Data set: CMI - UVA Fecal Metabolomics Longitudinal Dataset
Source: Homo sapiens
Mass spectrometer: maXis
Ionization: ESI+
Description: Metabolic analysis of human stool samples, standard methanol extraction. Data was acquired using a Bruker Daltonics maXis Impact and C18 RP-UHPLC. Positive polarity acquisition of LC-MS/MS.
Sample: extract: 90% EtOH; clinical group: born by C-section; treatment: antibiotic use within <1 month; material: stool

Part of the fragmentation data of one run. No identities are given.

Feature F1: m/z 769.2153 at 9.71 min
81.031 = 29; 87.043 = 32; 93.054 = 10; 99.082 = 65; 108.087 = 60; 115.076 = 38; 117.092 = 100; 137.106 = 15; 138.111 = 12; 149.042 = 10; 155.068 = 9; 157.100 = 13; 157.125 = 14; 166.126 = 32; 175.136 = 47; 179.004 = 10; 186.123 = 46; 195.149 = 18; 198.994 = 11; 206.140 = 16; 214.140 = 10; 233.174 = 16; 244.166 = 19; 279.158 = 14; 303.217 = 11; 331.202 = 10; 340.774 = 11; 389.250 = 13; 429.287 = 14; 505.330 = 22; 545.367 = 10; 563.379 = 20; 678.014 = 11; 679.465 = 12; 680.454 = 12; 737.486 = 12

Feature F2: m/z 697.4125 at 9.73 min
81.068 = 4; 95.085 = 3; 102.105 = 5; 117.095 = 7; 124.094 = 5; 149.037 = 3; 166.070 = 4; 167.012 = 3; 181.122 = 5; 195.096 = 3; 195.153 = 4; 198.193 = 4; 228.882 = 3; 229.103 = 3; 239.235 = 4; 240.127 = 4; 244.989 = 5; 255.125 = 4; 262.829 = 4; 266.998 = 3; 267.037 = 3; 271.109 = 3; 287.121 = 3; 295.227 = 4; 311.258 = 3; 315.142 = 4; 321.135 = 4; 325.146 = 4; 380.231 = 4; 381.195 = 5; 386.184 = 4; 397.384 = 4; 436.351 = 4; 439.225 = 4; 694.339 = 3; 697.415 = 100

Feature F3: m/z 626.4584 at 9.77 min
81.069 = 21; 83.085 = 6; 87.043 = 50; 97.065 = 18; 99.081 = 50; 101.096 = 8; 108.085 = 98; 113.131 = 9; 115.076 = 22; 117.091 = 100; 118.095 = 17; 125.093 = 5; 138.109 = 6; 139.070 = 6; 157.122 = 11; 166.131 = 5; 173.114 = 5; 175.134 = 69; 195.154 = 14; 233.119 = 5; 233.177 = 34; 235.094 = 7; 250.172 = 5; 264.264 = 6; 281.079 = 6; 287.955 = 5; 291.275 = 5; 343.097 = 5; 352.971 = 5; 367.275 = 6; 483.355 = 5; 499.852 = 6; 544.405 = 5; 623.032 = 18; 623.387 = 7; 624.040 = 7

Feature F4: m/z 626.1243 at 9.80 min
81.070 = 3; 87.043 = 23; 88.045 = 4; 97.063 = 4; 99.079 = 16; 101.094 = 5; 103.005 = 4; 105.071 = 4; 108.086 = 26; 115.074 = 26; 115.964 = 3; 117.091 = 100; 118.092 = 9; 119.085 = 3; 137.106 = 20; 146.111 = 4; 157.125 = 10; 166.124 = 5; 175.137 = 23; 176.108 = 3; 188.008 = 4; 231.158 = 3; 233.181 = 12; 238.260 = 3; 250.116 = 3; 253.090 = 3; 271.192 = 7; 282.271 = 3; 291.219 = 4; 327.197 = 4; 349.259 = 6; 425.308 = 5; 483.351 = 5; 604.596 = 5; 623.037 = 11; 623.530 = 4

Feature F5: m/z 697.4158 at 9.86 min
85.068 = 3; 86.095 = 3; 91.055 = 5; 95.074 = 3; 101.056 = 3; 108.084 = 6; 112.049 = 3; 117.088 = 3; 123.039 = 7; 125.127 = 2; 154.999 = 4; 159.079 = 3; 177.090 = 4; 177.170 = 3; 183.062 = 3; 190.906 = 7; 197.082 = 3; 208.908 = 4; 240.138 = 3; 279.152 = 4; 284.060 = 3; 295.312 = 3; 304.813 = 3; 315.174 = 3; 331.137 = 3; 365.134 = 3; 383.380 = 4; 388.216 = 3; 411.374 = 2; 436.274 = 4; 455.906 = 3; 469.107 = 2; 650.454 = 3; 694.456 = 4; 695.526 = 3; 697.413 = 100

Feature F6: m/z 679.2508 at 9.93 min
81.070 = 6; 84.088 = 6; 96.079 = 6; 99.049 = 8; 117.093 = 14; 148.973 = 6; 157.119 = 6; 167.051 = 7; 167.149 = 7; 202.166 = 6; 209.090 = 9; 214.001 = 8; 225.041 = 8; 229.102 = 6; 240.099 = 6; 260.033 = 8; 264.278 = 9; 284.807 = 7; 285.041 = 6; 337.105 = 28; 338.091 = 9; 338.117 = 17; 365.139 = 100; 366.136 = 27; 367.148 = 8; 367.194 = 7; 377.327 = 9; 395.351 = 7; 422.408 = 7; 436.928 = 7; 487.036 = 6; 496.825 = 8; 509.226 = 6; 511.957 = 7; 640.715 = 7; 676.464 = 10

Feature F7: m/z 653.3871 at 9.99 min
81.030 = 12; 87.045 = 6; 99.042 = 4; 108.087 = 5; 115.074 = 10; 117.092 = 8; 132.998 = 5; 137.107 = 9; 166.128 = 7; 175.135 = 19; 177.108 = 4; 215.141 = 4; 227.082 = 4; 248.213 = 4; 264.268 = 74; 265.272 = 14; 282.282 = 12; 306.264 = 4; 331.207 = 4; 337.107 = 45; 338.107 = 5; 339.120 = 4; 340.234 = 4; 371.243 = 6; 389.253 = 5; 438.774 = 4; 501.246 = 4; 502.835 = 4; 606.636 = 4; 614.621 = 7; 615.616 = 4; 621.414 = 5; 632.638 = 10; 633.628 = 8; 638.601 = 4; 653.389 = 100
